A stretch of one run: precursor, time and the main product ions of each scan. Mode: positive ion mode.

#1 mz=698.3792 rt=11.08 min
Intense (>50%): 293.1514 311.1633 353.1730
Moderate (10-50%): 107.0483 149.0953 247.1472 265.1572 275.1419 294.1541 312.1675 354.1763 395.2203
Faint (<10%): 266.1598 283.1667 325.1774 335.1629 455.2407 621.3399

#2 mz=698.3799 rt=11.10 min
Intense (>50%): 293.1518 311.1624 353.1731
Moderate (10-50%): 107.0486 149.0947 247.1468 265.1571 275.1410 283.1689 294.1554 354.1751 395.2183 455.2382 621.3392
Faint (<10%): 223.1090 266.1596 312.1656 335.1618

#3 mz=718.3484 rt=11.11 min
Intense (>50%): 149.0951 293.1518 311.1628 353.1719
Moderate (10-50%): 105.0331 107.0493 247.1472 265.1577 275.1416 283.1686 294.1550 335.1624 354.1756 415.1870 475.2096
Faint (<10%): 312.1685 535.2325 641.3127

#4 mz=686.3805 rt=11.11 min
Intense (>50%): 293.1524 311.1627 353.1725
Moderate (10-50%): 151.1105 247.1464 265.1572 275.1411 283.1670 294.1539 312.1663 354.1755 381.2042
Faint (<10%): 133.0639 175.1101 237.1631 441.2265 461.2683 495.2358

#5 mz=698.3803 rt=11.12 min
Intense (>50%): 293.1522 353.1734
Moderate (10-50%): 107.0485 149.0949 247.1463 265.1572 275.1408 283.1657 294.1543 311.1629 312.1653 354.1757 395.2200 455.2413 621.3394
Faint (<10%): 227.1060 237.1630 335.1617

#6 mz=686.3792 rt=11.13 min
Intense (>50%): 293.1526 311.1622 353.1732
Moderate (10-50%): 151.1108 247.1466 265.1572 275.1408 283.1687 294.1557 312.1658 354.1767 381.2055
Faint (<10%): 223.1102 227.1060 335.1657 441.2248 461.2661 495.2346

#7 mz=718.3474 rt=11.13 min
Intense (>50%): 149.0949 293.1519 311.1625 353.1729
Moderate (10-50%): 105.0322 107.0487 247.1459 265.1572 275.1428 283.1679 294.1557 312.1649 335.1634 354.1740 415.1884 475.2097 535.2303
Faint (<10%): 641.3042

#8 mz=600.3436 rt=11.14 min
Intense (>50%): 295.1667
Moderate (10-50%): 151.1109 225.1249 249.1604 267.1723 277.1566 296.1713 313.1778 337.1743 355.1871
Faint (<10%): 211.1118 227.1056 237.1254 239.1773 253.1201 268.1771 278.1610 314.1815

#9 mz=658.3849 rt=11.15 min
Intense (>50%): 311.1634
Moderate (10-50%): 151.1106 265.1569 275.1414 283.1668 293.1518 312.1659
Faint (<10%): 161.0948 189.0902 227.1061 233.1290 237.1617 247.1468 251.1417 266.1609 294.1550 413.2305 581.3458

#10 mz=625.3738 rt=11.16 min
Intense (>50%): 267.1713 295.1671
Moderate (10-50%): 133.0644 175.1100 211.1124 227.1049 249.1655 277.1533 293.1576 296.1666 308.1492 311.1644 313.1797 337.1782 355.1893
Faint (<10%): 253.1201 265.1563 268.1773

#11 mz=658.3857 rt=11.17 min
Intense (>50%): 311.1630
Moderate (10-50%): 151.1106 265.1569 293.1520 312.1657
Faint (<10%): 161.0950 227.1058 233.1298 237.1621 247.1453 251.1410 275.1411 283.1677 294.1563 413.2299 455.2406 581.3442

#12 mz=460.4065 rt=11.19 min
Intense (>50%): 109.1019 133.1011 135.1149 137.1307 149.1312 163.1466 203.1770 425.3726
Moderate (10-50%): 121.0999 123.1154 147.1168 161.1317 175.1454 177.1636 189.1638 215.1771 407.3661 426.3795

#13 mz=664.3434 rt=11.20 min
Intense (>50%): 495.2335 664.3525
Moderate (10-50%): 295.1661 311.1624 393.1651 435.2127 436.2132 496.2379
Faint (<10%): 151.1105 249.1614 265.1604 277.1558 283.1678 293.1519 312.1626 333.1447 394.1692 497.2405

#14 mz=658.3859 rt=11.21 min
Intense (>50%): 311.1632
Moderate (10-50%): 151.1108 265.1570 275.1419 283.1679 293.1525 312.1654
Faint (<10%): 161.0946 189.0905 227.1046 233.1300 237.1629 247.1467 251.1409 294.1551 353.1730 413.2297 581.3471

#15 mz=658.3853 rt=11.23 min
Intense (>50%): 311.1631
Moderate (10-50%): 151.1108 265.1570 275.1414 283.1673 293.1522 312.1654
Faint (<10%): 161.0953 201.0893 223.1098 227.1052 233.1308 237.1623 247.1465 251.1410 294.1554 413.2309 581.3460

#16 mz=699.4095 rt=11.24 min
Intense (>50%): 293.1511 311.1625 353.1718
Moderate (10-50%): 107.0487 149.0948 247.1458 265.1560 275.1442 294.1561 312.1670 354.1756 395.2203 699.4185
Faint (<10%): 195.1135 283.1671 335.1591 455.2345 621.3395

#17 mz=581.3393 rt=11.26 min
Intense (>50%): 313.1790
Moderate (10-50%): 151.1084 225.1231 227.1079 251.1414 265.1536 283.1691 293.1553 295.1662 311.1609 312.1640 521.4033
Faint (<10%): 133.1021 161.0906 175.0768 177.1243 269.1563 353.2085

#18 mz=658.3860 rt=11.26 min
Intense (>50%): 311.1631
Moderate (10-50%): 151.1107 265.1571 275.1425 283.1676 293.1523 312.1661
Faint (<10%): 161.0945 223.1106 227.1064 233.1305 237.1622 247.1459 251.1413 294.1550 395.2205 413.2307 581.3452

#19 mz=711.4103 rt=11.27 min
Intense (>50%): 711.4207
Moderate (10-50%): 311.1624 352.1747 515.2059
Faint (<10%): 107.0488 175.1150 212.0738 227.1854 232.1231 265.1638 312.1716 313.1763 353.1741 370.1664 381.2094 543.2205 564.2929 709.3411

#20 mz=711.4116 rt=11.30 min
Intense (>50%): 711.4164
Moderate (10-50%): 293.1488 294.1575 311.1652 312.1587 352.1768
Faint (<10%): 91.0496 107.0473 133.0851 161.1006 175.1075 200.1060 210.1267 313.1790 332.1479 485.1108 515.1957 709.3437

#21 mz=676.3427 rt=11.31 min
Intense (>50%): 481.2177 676.3527
Moderate (10-50%): 333.1437 393.1653 421.1971 422.2019 482.2226
Faint (<10%): 311.1603 394.1699 483.2244

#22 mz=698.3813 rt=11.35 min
Intense (>50%): 149.0951 293.1516 311.1628 353.1730
Moderate (10-50%): 107.0485 247.1464 265.1578 275.1418 283.1670 294.1558 354.1769 395.2194 455.2415
Faint (<10%): 227.1053 237.1618 312.1664 335.1620 459.2482

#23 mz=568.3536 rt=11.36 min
Intense (>50%): 279.1730
Moderate (10-50%): 177.1264 195.1147 209.1321 237.1263 251.1788 269.1897 280.1760 297.1819 313.1796
Faint (<10%): 107.0485 169.0994 197.0925 223.1100 237.1577 295.1679 298.1855 551.3351

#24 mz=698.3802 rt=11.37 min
Intense (>50%): 149.0948 293.1522 353.1721
Moderate (10-50%): 107.0481 247.1467 265.1572 275.1404 283.1666 294.1557 311.1629 312.1648 335.1621 354.1760 395.2178 455.2401 621.3408
Faint (<10%): 237.1624 325.1785

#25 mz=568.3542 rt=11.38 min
Intense (>50%): 279.1720
Moderate (10-50%): 107.0479 177.1262 237.1257 251.1781 269.1898 280.1752 297.1831 313.1788
Faint (<10%): 195.1148 197.0935 209.1292 213.1247 223.1109 270.1930 551.3328 552.3454

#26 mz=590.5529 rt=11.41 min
Intense (>50%): 240.2308 573.5339
Moderate (10-50%): 241.2329 574.5354
Faint (<10%): 129.1379 311.3072 334.3102 575.5436

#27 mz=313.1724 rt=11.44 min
Intense (>50%): 313.1765
Moderate (10-50%): 225.1238 295.1665
Faint (<10%): 121.0641 123.0426 123.0754 161.0955 173.0922 191.1394 197.1013 207.1191 211.1133 217.1202 239.1290 253.1185 267.1800 278.1574 297.1782

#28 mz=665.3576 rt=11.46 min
Intense (>50%): 311.1616
Moderate (10-50%): 133.0644 175.1097 247.1478 265.1552 293.1520 294.1566 312.1653
Faint (<10%): 107.0479 107.0858 147.1149 176.1125 223.1116 227.1035 251.1358 275.1403 283.1676 455.2373

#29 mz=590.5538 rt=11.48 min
Intense (>50%): 590.5619
Moderate (10-50%): 240.2310
Faint (<10%): 112.1115 241.2334 573.5335 574.5353

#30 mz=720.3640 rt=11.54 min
Intense (>50%): 293.1520 353.1740
Moderate (10-50%): 105.0337 151.1107 247.1464 265.1561 275.1414 283.1637 294.1552 311.1624 354.1761 415.1861 475.2140
Faint (<10%): 227.1030 335.1578 461.2679 535.2297 643.3251

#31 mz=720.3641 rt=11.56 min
Intense (>50%): 293.1524 353.1739
Moderate (10-50%): 105.0327 151.1108 247.1476 265.1569 275.1414 283.1670 294.1552 311.1623 335.1617 354.1757 415.1902 475.2127
Faint (<10%): 237.1609 312.1657 535.2289 643.3246

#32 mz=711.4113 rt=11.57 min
Intense (>50%): 515.1997 709.3392
Moderate (10-50%): 293.1528 311.1615 333.1473 393.1693 394.1660 455.1821 456.1881 516.2100
Faint (<10%): 135.0827 177.1259 265.1604 352.1688 395.1718 455.2635 517.2082 527.2689

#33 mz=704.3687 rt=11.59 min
Intense (>50%): 311.1634
Moderate (10-50%): 177.1265 265.1570 293.1526 312.1662
Faint (<10%): 107.0484 233.1310 247.1475 251.1416 275.1412 283.1679 294.1565 433.1980 475.2111 627.3303

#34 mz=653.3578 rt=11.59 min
Intense (>50%): 311.1633
Moderate (10-50%): 107.0482 177.1255 265.1570 275.1421 283.1677 293.1519 294.1540 312.1654
Faint (<10%): 107.0851 178.1272 195.1240 201.0916 225.1297 233.1301 247.1442 251.1394 399.2214

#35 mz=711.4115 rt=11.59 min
Intense (>50%): 393.1665 455.1800 515.2021 709.3331
Moderate (10-50%): 293.1512 333.1435 394.1736 455.2212 456.1884 516.2034
Faint (<10%): 175.1064 209.0931 311.1598 334.1658 352.1769 353.1702 455.2355 517.2054

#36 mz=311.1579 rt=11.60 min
Intense (>50%): 311.1618
Moderate (10-50%): 91.0548 109.1037 121.0631 123.0838 163.1085 173.0965 175.0766 181.0984 207.1170 210.1037 225.1280 235.1078 239.1784 275.1412 283.1679 293.1472 295.1710

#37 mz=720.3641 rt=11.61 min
Intense (>50%): 293.1525 353.1733
Moderate (10-50%): 105.0331 151.1109 247.1470 265.1578 275.1422 283.1692 294.1558 311.1632 354.1768 415.1885 475.2112 643.3247
Faint (<10%): 312.1644 461.2663 521.2885 535.2299

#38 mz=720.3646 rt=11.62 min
Intense (>50%): 293.1524 353.1729
Moderate (10-50%): 105.0335 151.1106 247.1443 265.1581 275.1422 283.1674 294.1554 311.1620 354.1767 415.1885 475.2104 643.3257
Faint (<10%): 237.1617 312.1663 335.1635 535.2332

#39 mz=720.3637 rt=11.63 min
Intense (>50%): 293.1519 353.1727
Moderate (10-50%): 105.0335 151.1108 247.1466 265.1569 275.1419 294.1579 311.1626 354.1772 415.1881 475.2111 643.3284
Faint (<10%): 283.1686 335.1635 461.2670 521.2840 535.2311

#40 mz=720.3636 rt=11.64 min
Intense (>50%): 293.1521 311.1630 353.1727
Moderate (10-50%): 105.0343 151.1103 247.1481 265.1570 275.1420 283.1654 294.1558 335.1616 354.1750 415.1872 475.2122 643.3284
Faint (<10%): 251.1441 266.1611 535.2333

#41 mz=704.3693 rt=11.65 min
Intense (>50%): 311.1628
Moderate (10-50%): 177.1262 265.1564 283.1685 293.1514 312.1670
Faint (<10%): 107.0492 161.0961 233.1293 247.1483 251.1430 275.1425 294.1564 371.1841 433.1985 475.2104 627.3295

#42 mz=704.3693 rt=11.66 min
Intense (>50%): 311.1628
Moderate (10-50%): 177.1258 265.1578 293.1519 312.1656
Faint (<10%): 107.0493 161.0949 178.1304 247.1466 251.1407 275.1404 283.1677 294.1542 433.2004 475.2102 627.3291

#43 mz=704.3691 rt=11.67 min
Intense (>50%): 311.1629
Moderate (10-50%): 177.1264 265.1570 275.1404 283.1679 293.1516 312.1661
Faint (<10%): 107.0489 161.0947 178.1286 233.1308 237.1608 247.1463 251.1407 294.1548 433.1977 475.2077 627.3299

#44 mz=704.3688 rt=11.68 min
Intense (>50%): 311.1627
Moderate (10-50%): 177.1263 265.1572 283.1676 293.1524 312.1659
Faint (<10%): 107.0489 161.0945 178.1299 233.1302 237.1618 247.1470 251.1415 275.1415 294.1549 433.2009 475.2095 627.3292

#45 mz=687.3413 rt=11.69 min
Intense (>50%): 293.1526 311.1618
Moderate (10-50%): 107.0478 177.1268 265.1561 275.1413 283.1656 294.1533 312.1666
Faint (<10%): 178.1319 223.1091 233.1310 247.1460 251.1416 266.1617 353.1707 433.2005 493.2169

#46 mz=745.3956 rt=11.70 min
Intense (>50%): 745.4034
Moderate (10-50%): 168.0399 175.1074 275.1519 293.1456 353.1759 443.3906
Faint (<10%): 73.0305 88.0760 175.1496 247.1416 302.8243 311.1520 433.1966 455.1931 496.2872 518.2566 616.3432

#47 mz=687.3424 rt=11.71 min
Intense (>50%): 311.1617
Moderate (10-50%): 107.0475 177.1256 265.1575 275.1414 283.1672 293.1511 294.1540 312.1654
Faint (<10%): 178.1328 195.1184 227.1059 233.1315 237.1613 247.1467 353.1714 475.2074 687.3517

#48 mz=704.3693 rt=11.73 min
Intense (>50%): 311.1633
Moderate (10-50%): 177.1266 265.1573 275.1422 283.1673 293.1525 312.1657
Faint (<10%): 107.0485 161.0946 178.1295 233.1310 237.1617 247.1463 251.1414 294.1554 433.1996 475.2102 627.3315

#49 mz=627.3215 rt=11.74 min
Intense (>50%): 177.1260 293.1519
Moderate (10-50%): 105.0329 107.0488 175.0726 195.1134 227.1044 265.1562 275.1386 283.1658 294.1479 311.1602
Faint (<10%): 178.1275 223.1089 237.1582 247.1441 312.1648 433.2032

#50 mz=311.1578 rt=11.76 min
Intense (>50%): 293.1523 311.1620
Moderate (10-50%): 123.0435 123.0851 171.1118 173.0896 173.1298 189.0903 195.1158 199.1145 203.0662 211.1120 223.1092 225.1218 237.1569 265.1594 283.1837 295.1638

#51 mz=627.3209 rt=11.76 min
Intense (>50%): 107.0485 177.1257 293.1507 311.1629
Moderate (10-50%): 178.1289 223.1126 227.1079 237.1662 247.1476 265.1565 283.1714 294.1532
Faint (<10%): 105.0318 123.0811 195.1133 215.1441 251.1061 275.1460

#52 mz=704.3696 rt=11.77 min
Intense (>50%): 311.1631
Moderate (10-50%): 177.1263 265.1572 275.1409 283.1672 293.1523 312.1658
Faint (<10%): 107.0487 161.0952 233.1303 237.1615 247.1465 251.1413 294.1553 433.1994 475.2099 627.3299

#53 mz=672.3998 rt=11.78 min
Intense (>50%): 311.1630
Moderate (10-50%): 151.1105 265.1573 275.1385 283.1685 293.1516 312.1653
Faint (<10%): 161.0963 201.0870 227.1038 233.1307 237.1604 251.1423 294.1557 353.1714 409.2342 427.2499 595.3603

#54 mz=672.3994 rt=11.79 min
Intense (>50%): 311.1632
Moderate (10-50%): 151.1102 265.1555 283.1677 293.1511 312.1641
Faint (<10%): 161.0930 227.1037 233.1327 237.1619 247.1456 251.1400 275.1416 294.1537 427.2465 595.3613

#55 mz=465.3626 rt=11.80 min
Intense (>50%): 465.3689
Faint (<10%): 121.1016 151.1088 175.1460 217.1984 259.2526 407.3653 428.3913 463.3440

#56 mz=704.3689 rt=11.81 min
Intense (>50%): 311.1626
Moderate (10-50%): 177.1259 265.1561 283.1678 293.1518 312.1659
Faint (<10%): 107.0482 233.1307 247.1451 251.1402 275.1416 294.1542 371.1831 433.1995 475.2121 627.3270

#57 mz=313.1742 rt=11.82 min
Intense (>50%): 313.1772
Moderate (10-50%): 267.1714 295.1667
Faint (<10%): 93.0696 123.0785 163.1126 171.0775 171.1124 173.1293 199.1192 207.1162 217.1219 225.1282 249.1535 253.1199 277.1594 285.1854 296.1701

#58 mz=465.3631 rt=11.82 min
Intense (>50%): 465.3687
Faint (<10%): 151.1103 152.1140 163.1485 178.1694 192.1881 203.1857 204.1844 207.0978 225.0716 314.2599 348.7975 391.3991 426.3798 427.7108 463.3356 463.3468 463.7946

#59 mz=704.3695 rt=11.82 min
Intense (>50%): 311.1626
Moderate (10-50%): 177.1253 265.1563 283.1654 293.1512 312.1650
Faint (<10%): 107.0481 161.0950 233.1313 247.1455 251.1404 275.1413 294.1530 475.2101 627.3293

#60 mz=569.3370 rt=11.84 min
Intense (>50%): 313.1779
Moderate (10-50%): 179.1421 267.1713 295.1692 314.1800
Faint (<10%): 207.1170 211.1103 225.1275 249.1610 251.0891 251.1417 277.1573 296.1704 355.1877

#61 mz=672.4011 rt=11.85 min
Intense (>50%): 311.1622
Moderate (10-50%): 151.1110 247.1498 265.1563 283.1662 293.1521 312.1671
Faint (<10%): 102.0899 145.1049 161.0938 227.1075 233.1297 237.1618 251.1451 275.1410 294.1520 343.1945 427.2454

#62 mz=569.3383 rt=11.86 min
Intense (>50%): 313.1777
Moderate (10-50%): 251.1418 267.1730 295.1666 314.1797 569.3447
Faint (<10%): 179.1408 207.1131 211.1110 249.1605 253.1197 277.1557 296.1690

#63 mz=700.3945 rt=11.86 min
Intense (>50%): 293.1515 311.1616 353.1726
Moderate (10-50%): 151.1107 247.1441 265.1566 275.1398 283.1694 294.1557 312.1671 354.1761 395.2197
Faint (<10%): 223.1092 237.1613 335.1592 455.2414 461.2684 623.3575

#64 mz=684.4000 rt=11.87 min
Intense (>50%): 311.1619
Moderate (10-50%): 107.0479 177.1257 265.1563 283.1680 293.1522 312.1658
Faint (<10%): 161.0952 223.1100 227.1054 233.1315 237.1642 247.1479 251.1396 275.1401 294.1538 607.3581

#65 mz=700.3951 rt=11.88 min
Intense (>50%): 293.1516 311.1617 353.1724
Moderate (10-50%): 151.1104 247.1457 265.1564 275.1409 294.1539 312.1657 354.1747 395.2202 455.2416 461.2683 623.3521
Faint (<10%): 237.1609 266.1593 283.1665 335.1607

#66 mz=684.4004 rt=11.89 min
Intense (>50%): 311.1622
Moderate (10-50%): 177.1252 265.1578 275.1423 283.1662 293.1520 294.1534 312.1668
Faint (<10%): 107.0489 161.0951 223.1089 227.1049 233.1283 247.1452 251.1410 329.1740 413.2282 455.2365

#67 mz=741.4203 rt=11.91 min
Intense (>50%): 151.0099 168.0381 293.1486
Moderate (10-50%): 105.0691 147.1009 167.0365 186.1105 202.0623 202.1160 294.1709 311.1663 362.1886 437.2191 482.1727 526.8109 620.3915 633.4423 701.7291

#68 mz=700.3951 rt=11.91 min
Intense (>50%): 293.1521 311.1622 353.1736
Moderate (10-50%): 151.1109 247.1460 265.1571 275.1410 294.1552 354.1759 395.2188 455.2399
Faint (<10%): 237.1613 266.1603 283.1694 312.1651 335.1609 461.2681 623.3542

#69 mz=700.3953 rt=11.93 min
Intense (>50%): 293.1515 311.1624 353.1733
Moderate (10-50%): 151.1107 247.1451 265.1562 275.1408 283.1669 294.1553 354.1767 395.2200 461.2685
Faint (<10%): 237.1632 266.1595 312.1668 335.1606 455.2398 623.3538

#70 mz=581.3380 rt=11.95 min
Intense (>50%): 313.1778
Moderate (10-50%): 295.1677 314.1817
Faint (<10%): 107.0475 191.1400 207.1143 211.1116 225.1252 251.1402 253.1234 267.1732 277.1569 296.1747 355.1899 581.3453

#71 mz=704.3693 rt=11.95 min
Intense (>50%): 311.1629
Moderate (10-50%): 177.1261 265.1568 275.1416 283.1676 293.1517 312.1658
Faint (<10%): 107.0486 161.0954 178.1289 233.1304 237.1613 247.1465 251.1410 294.1553 353.1727 475.2095 627.3304

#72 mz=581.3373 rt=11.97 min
Intense (>50%): 313.1775
Moderate (10-50%): 267.1720 295.1669 314.1805 581.3459
Faint (<10%): 107.0491 191.1414 207.1158 225.1264 251.1413 277.1565 296.1693 355.1902

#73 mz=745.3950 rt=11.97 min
Intense (>50%): 745.4037
Faint (<10%): 88.0779 102.0935 133.0842 168.0345 175.1154 178.1299 249.1080 275.1676 293.1483 311.1676 312.1747 316.2399 325.1826 333.2695 687.4525 689.3876 718.5595

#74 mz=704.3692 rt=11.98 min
Intense (>50%): 311.1632
Moderate (10-50%): 177.1263 265.1566 275.1411 283.1673 293.1522 312.1654
Faint (<10%): 107.0487 161.0949 178.1299 233.1310 237.1629 247.1460 251.1409 294.1556 353.1734 475.2104 627.3294

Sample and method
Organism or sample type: Euphorbia lathyris
Acquired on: Maxis II q-TOF
Preparation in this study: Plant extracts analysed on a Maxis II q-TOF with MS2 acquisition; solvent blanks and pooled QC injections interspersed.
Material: stem
Study: Various plant parts
Accession: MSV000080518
